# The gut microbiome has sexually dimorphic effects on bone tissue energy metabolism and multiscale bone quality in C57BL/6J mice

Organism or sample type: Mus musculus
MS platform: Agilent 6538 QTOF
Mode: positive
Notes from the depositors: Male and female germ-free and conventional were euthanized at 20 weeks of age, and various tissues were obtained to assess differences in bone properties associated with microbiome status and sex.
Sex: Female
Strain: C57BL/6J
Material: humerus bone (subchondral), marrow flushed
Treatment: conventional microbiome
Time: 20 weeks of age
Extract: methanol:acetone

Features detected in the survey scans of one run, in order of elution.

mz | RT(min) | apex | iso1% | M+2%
317.116 | 0.69 | 1.3e3 | - | -
254.244 | 0.69 | 1.3e3 | - | -
305.154 | 0.71 | 4.2e3 | - | -
291.110 | 0.71 | 2.8e3 | - | -
268.257 | 0.71 | 1.6e3 | - | -
282.271 | 0.71 | 1.6e3 | - | -
178.154 | 0.71 | 1.4e3 | - | -
373.225 | 0.71 | 1.0e3 | - | -
162.992 | 0.73 | 6.9e3 | - | -
175.030 | 0.73 | 5.1e3 | - | -
389.243 | 0.73 | 1.9e3 | - | -
104.012 | 0.73 | 9.6e2 | - | -
226.152 | 0.76 | 7.1e3 | - | -
226.210 | 0.76 | 1.8e3 | - | -
441.126 | 0.82 | 5.6e3 | - | -
637.383 | 0.91 | 6.2e3 | - | -
397.195 | 0.91 | 5.8e3 | - | -
799.529 | 1.75 | 6.3e3 | - | -
550.620 | 1.87 | 6.6e3 | - | -
903.555 | 1.87 | 6.1e3 | - | -
905.511 | 1.89 | 8.0e3 | - | -
103.127 | 1.91 | 6.4e3 | - | -
843.555 | 2.03 | 6.7e3 | - | -
414.981 | 2.03 | 6.4e3 | - | -
834.669 | 2.05 | 6.6e3 | - | -
430.908 | 2.14 | 8.1e3 | - | -
928.611 | 2.14 | 7.4e3 | - | -
216.918 | 2.19 | 7.4e3 | - | -
908.642 | 2.19 | 6.4e3 | - | -
105.150 | 2.30 | 6.7e3 | - | -
104.463 | 2.30 | 5.9e3 | - | -
511.830 | 2.39 | 7.6e3 | - | -
928.607 | 2.44 | 7.5e3 | - | -
515.882 | 2.44 | 6.1e3 | - | -
487.829 | 2.46 | 7.2e3 | - | -
357.143 | 2.48 | 6.5e3 | - | -
838.804 | 2.48 | 6.4e3 | - | -
311.923 | 2.48 | 6.4e3 | - | -
702.831 | 2.50 | 7.6e3 | - | -
770.812 | 2.50 | 7.5e3 | - | -
